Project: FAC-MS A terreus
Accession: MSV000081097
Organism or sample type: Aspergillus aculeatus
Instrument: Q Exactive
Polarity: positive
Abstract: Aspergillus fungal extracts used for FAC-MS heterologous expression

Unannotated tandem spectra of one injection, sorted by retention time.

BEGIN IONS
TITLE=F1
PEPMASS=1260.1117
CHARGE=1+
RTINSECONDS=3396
401.342 100
402.345 16
383.332 12
365.320 8
175.112 4
95.086 4
109.102 3
159.117 3
271.206 2
END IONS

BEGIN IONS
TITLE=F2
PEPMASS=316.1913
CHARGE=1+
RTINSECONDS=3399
173.133 100
201.128 77
119.086 57
131.086 20
173.096 18
174.136 9
202.131 8
145.101 6
172.088 5
116.071 4
120.089 4
70.066 3
183.117 3
158.109 2
END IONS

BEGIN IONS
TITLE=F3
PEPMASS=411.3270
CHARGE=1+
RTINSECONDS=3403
69.071 100
135.081 47
411.326 43
83.086 38
107.086 24
191.107 22
393.315 20
93.071 17
135.117 16
117.070 15
173.096 14
81.071 14
367.299 13
95.086 13
175.112 13
145.101 12
57.071 12
109.102 12
269.190 11
125.133 9
147.117 9
119.086 9
END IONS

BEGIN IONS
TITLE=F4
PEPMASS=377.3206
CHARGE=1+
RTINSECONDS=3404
69.071 100
377.320 86
159.117 43
157.101 40
83.086 29
251.180 23
81.071 16
253.195 16
57.071 14
252.188 13
171.117 10
211.148 10
109.102 10
197.133 8
293.227 8
95.086 8
183.117 8
149.133 7
121.102 7
107.086 6
225.164 6
67.055 6
END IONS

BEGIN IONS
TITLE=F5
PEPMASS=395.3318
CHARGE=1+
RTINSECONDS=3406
69.071 100
83.086 33
251.180 18
211.148 14
57.071 12
377.321 12
253.196 11
199.148 10
293.227 9
213.164 8
81.071 8
125.133 7
395.332 7
269.190 6
95.086 6
311.237 6
109.102 6
159.117 5
157.101 5
185.133 5
121.102 5
225.164 5
END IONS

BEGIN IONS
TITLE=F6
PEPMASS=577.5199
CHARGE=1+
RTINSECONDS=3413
173.133 100
95.086 88
119.086 69
81.071 68
201.128 49
109.102 48
83.086 46
69.071 41
71.086 37
67.055 37
97.102 35
131.086 33
57.071 31
85.102 28
121.102 26
135.117 23
173.096 23
123.117 20
70.066 15
93.070 12
149.133 11
111.117 10
END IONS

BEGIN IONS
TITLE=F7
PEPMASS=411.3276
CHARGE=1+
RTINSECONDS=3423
69.071 100
83.086 51
411.327 50
191.107 49
173.096 31
393.316 28
95.086 23
81.071 22
107.086 18
175.112 16
109.102 14
267.175 13
269.191 13
147.117 12
135.117 12
121.102 11
135.081 11
67.055 10
133.101 10
145.101 10
57.071 10
55.055 9
END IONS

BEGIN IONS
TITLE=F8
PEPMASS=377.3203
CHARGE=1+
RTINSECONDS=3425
69.071 100
377.321 82
157.102 37
83.086 35
159.117 33
251.180 24
81.071 18
253.196 17
252.188 15
57.071 13
197.133 12
171.117 11
183.117 11
211.149 11
95.086 10
109.102 9
293.227 9
107.086 7
199.148 7
225.164 7
125.133 7
121.102 7
END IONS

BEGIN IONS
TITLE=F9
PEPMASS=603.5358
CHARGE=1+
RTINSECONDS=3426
95.086 100
81.071 80
83.086 64
69.071 62
121.102 52
109.102 51
67.055 51
97.102 50
135.117 48
93.071 26
149.133 24
107.086 20
123.117 19
265.253 18
111.117 15
79.055 15
603.535 11
247.242 11
71.086 10
163.148 9
57.071 7
137.133 7
END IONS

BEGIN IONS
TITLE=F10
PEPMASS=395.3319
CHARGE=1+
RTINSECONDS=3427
69.071 100
83.086 36
251.180 17
253.195 13
211.148 11
57.071 11
377.321 10
293.227 10
199.148 9
395.332 8
81.071 8
125.133 8
269.190 7
213.164 7
109.102 7
95.086 7
376.309 6
196.058 5
159.117 5
311.237 5
157.101 5
67.055 5
END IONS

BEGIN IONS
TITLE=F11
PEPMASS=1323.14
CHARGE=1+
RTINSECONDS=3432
377.320 100
439.358 46
378.324 33
251.180 18
293.227 17
253.195 12
252.187 9
183.117 7
307.242 4
125.133 4
297.259 4
294.230 3
283.242 3
254.199 3
199.148 3
109.102 3
379.327 3
157.101 2
121.102 2
269.227 2
107.086 2
211.148 2
END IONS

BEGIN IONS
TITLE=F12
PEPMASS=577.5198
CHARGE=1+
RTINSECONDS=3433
95.086 100
81.071 71
109.102 60
83.086 57
69.071 46
67.055 44
71.086 40
97.102 40
57.071 40
85.102 29
121.102 28
135.117 22
123.117 22
577.520 13
173.133 13
55.055 12
107.086 12
111.117 12
149.133 10
93.070 10
265.253 10
119.086 9
END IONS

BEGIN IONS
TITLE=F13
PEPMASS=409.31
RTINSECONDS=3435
83.086 100
69.071 91
267.175 13
391.300 12
81.071 12
323.128 10
57.071 9
55.055 7
335.128 7
409.312 7
211.148 6
97.102 6
95.086 5
199.148 5
391.190 5
84.090 4
266.167 4
70.074 3
392.304 3
293.227 3
109.102 3
251.180 3
END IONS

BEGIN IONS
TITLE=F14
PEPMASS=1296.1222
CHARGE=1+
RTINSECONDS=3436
377.320 100
251.180 17
293.227 16
378.323 15
253.195 12
183.117 6
252.187 6
125.133 5
307.242 3
95.086 3
157.102 3
199.148 3
323.128 3
283.243 3
411.326 3
191.107 3
297.259 2
END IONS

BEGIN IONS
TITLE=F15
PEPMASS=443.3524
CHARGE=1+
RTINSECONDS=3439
69.071 100
83.086 93
81.071 33
425.342 28
95.086 25
135.117 24
407.331 24
109.102 24
97.102 23
207.175 22
121.101 21
191.107 17
107.086 17
161.133 16
175.112 15
443.353 14
191.180 14
149.133 14
55.055 13
93.070 13
147.117 12
175.148 12
END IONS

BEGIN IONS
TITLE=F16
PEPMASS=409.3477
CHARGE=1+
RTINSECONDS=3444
83.086 100
69.071 87
81.071 10
97.102 7
57.071 6
211.148 6
84.090 5
267.175 5
199.148 4
70.074 4
391.301 3
391.337 3
229.159 3
95.086 3
251.180 2
323.128 2
293.226 2
END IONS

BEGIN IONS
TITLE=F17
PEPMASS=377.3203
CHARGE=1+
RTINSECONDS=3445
69.071 100
83.086 34
377.320 28
251.180 27
252.188 19
253.195 17
81.071 16
157.101 14
183.117 11
293.227 10
57.071 10
199.148 8
211.148 8
159.117 7
125.133 7
95.086 7
109.102 7
225.164 7
67.055 5
121.102 5
197.133 5
70.074 4
END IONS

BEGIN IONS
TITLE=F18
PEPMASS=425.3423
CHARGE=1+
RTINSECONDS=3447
69.071 100
83.086 79
425.343 34
95.086 20
81.071 19
109.102 17
97.102 16
407.332 13
57.071 12
173.096 11
55.055 11
107.086 10
135.117 10
121.102 9
119.086 9
175.112 8
251.180 8
67.055 8
145.101 7
191.107 7
147.117 7
115.075 6
END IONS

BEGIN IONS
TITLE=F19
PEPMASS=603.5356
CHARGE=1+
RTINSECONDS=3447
95.086 100
81.071 83
69.071 67
83.086 64
121.102 56
67.055 53
109.102 53
135.117 47
97.102 47
149.133 25
93.071 25
107.086 24
111.117 18
123.117 18
265.253 16
247.243 14
55.055 14
79.055 12
603.535 12
57.071 11
71.086 9
151.148 8
END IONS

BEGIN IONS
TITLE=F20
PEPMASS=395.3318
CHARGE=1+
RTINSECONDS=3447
69.071 100
83.086 37
251.180 14
57.071 13
253.195 12
211.148 12
377.321 11
196.058 11
199.148 9
81.071 9
395.332 8
293.227 8
109.102 7
159.117 7
125.133 6
213.164 6
67.055 6
95.086 6
197.133 6
269.190 5
70.074 5
157.101 5
END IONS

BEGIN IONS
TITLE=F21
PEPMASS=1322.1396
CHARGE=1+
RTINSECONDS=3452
377.320 100
251.180 18
293.227 16
378.324 14
253.196 13
183.117 6
252.187 5
125.133 5
307.243 4
297.258 3
283.243 3
157.101 3
109.102 3
95.086 2
197.133 2
107.086 2
END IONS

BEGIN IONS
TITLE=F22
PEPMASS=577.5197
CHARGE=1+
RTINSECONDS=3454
95.086 100
81.071 69
83.086 52
109.102 50
69.071 45
67.055 42
71.086 41
97.102 41
57.071 39
121.102 30
135.117 25
85.102 25
123.117 20
265.253 13
577.522 13
93.071 11
55.055 11
79.055 11
107.086 10
149.133 10
111.117 8
183.175 7
END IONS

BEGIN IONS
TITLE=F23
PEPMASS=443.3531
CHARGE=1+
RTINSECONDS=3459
69.071 100
83.086 95
81.071 36
191.107 24
425.342 21
97.102 19
95.086 18
407.332 18
121.102 17
443.354 16
175.112 16
109.102 14
135.117 13
147.117 12
149.133 12
57.071 11
295.206 11
55.055 10
107.086 10
119.086 10
187.112 9
161.133 9
END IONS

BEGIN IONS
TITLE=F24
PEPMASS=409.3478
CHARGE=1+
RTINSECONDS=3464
83.086 100
69.071 87
81.071 10
97.102 7
57.071 6
211.148 6
84.090 5
199.148 4
323.128 4
70.074 4
95.086 3
391.336 3
335.128 3
409.348 3
251.180 2
109.102 2
293.227 2
185.133 2
229.159 2
END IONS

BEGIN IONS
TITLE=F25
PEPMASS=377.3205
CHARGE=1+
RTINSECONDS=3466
69.071 100
377.321 59
83.086 38
157.101 30
251.180 27
81.071 24
159.117 21
253.196 20
252.188 19
57.071 18
183.117 14
293.226 13
109.102 11
211.149 10
225.164 10
95.086 10
125.133 9
199.148 9
171.117 7
67.055 7
70.074 7
121.102 6
END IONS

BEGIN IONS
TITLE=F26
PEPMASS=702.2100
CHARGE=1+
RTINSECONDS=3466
355.070 100
285.010 71
359.028 58
299.062 54
91.058 53
73.048 48
223.064 43
341.018 27
149.045 24
225.043 23
281.051 19
167.056 17
356.071 16
268.979 15
114.074 10
227.022 9
201.127 8
303.020 8
292.030 5
360.028 4
202.799 4
300.062 4
END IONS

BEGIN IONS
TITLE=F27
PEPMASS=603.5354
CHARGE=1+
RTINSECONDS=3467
95.086 100
81.071 78
83.086 65
69.071 59
121.102 58
97.102 56
109.102 54
67.055 53
135.117 52
149.133 23
93.070 23
55.055 20
107.086 19
123.117 17
265.253 16
111.117 15
79.055 15
247.242 15
57.071 12
71.086 10
603.536 10
163.148 9
END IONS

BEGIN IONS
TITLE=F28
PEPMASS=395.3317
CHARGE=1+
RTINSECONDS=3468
69.071 100
83.086 35
251.180 17
253.196 14
211.148 12
57.071 11
196.058 11
293.226 11
213.164 9
95.086 9
377.321 9
199.149 8
109.102 8
81.071 8
395.332 8
125.133 7
311.237 6
223.148 6
157.101 6
197.133 6
159.117 6
269.191 5
END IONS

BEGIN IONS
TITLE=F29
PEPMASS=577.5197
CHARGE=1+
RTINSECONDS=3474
95.086 100
81.071 77
83.086 59
109.102 58
69.071 49
67.055 45
97.102 41
71.086 40
57.071 40
121.102 26
85.102 24
135.117 22
123.117 21
111.117 14
149.133 14
577.521 14
107.086 13
55.055 12
93.070 11
265.253 11
79.055 10
173.133 10
END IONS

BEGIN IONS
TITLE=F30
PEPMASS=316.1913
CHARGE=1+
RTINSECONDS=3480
173.133 100
201.128 84
119.086 57
173.096 20
131.086 19
174.136 11
202.131 11
145.101 6
172.088 5
120.089 5
116.071 4
183.117 3
70.066 3
316.194 2
159.081 2
158.109 2
END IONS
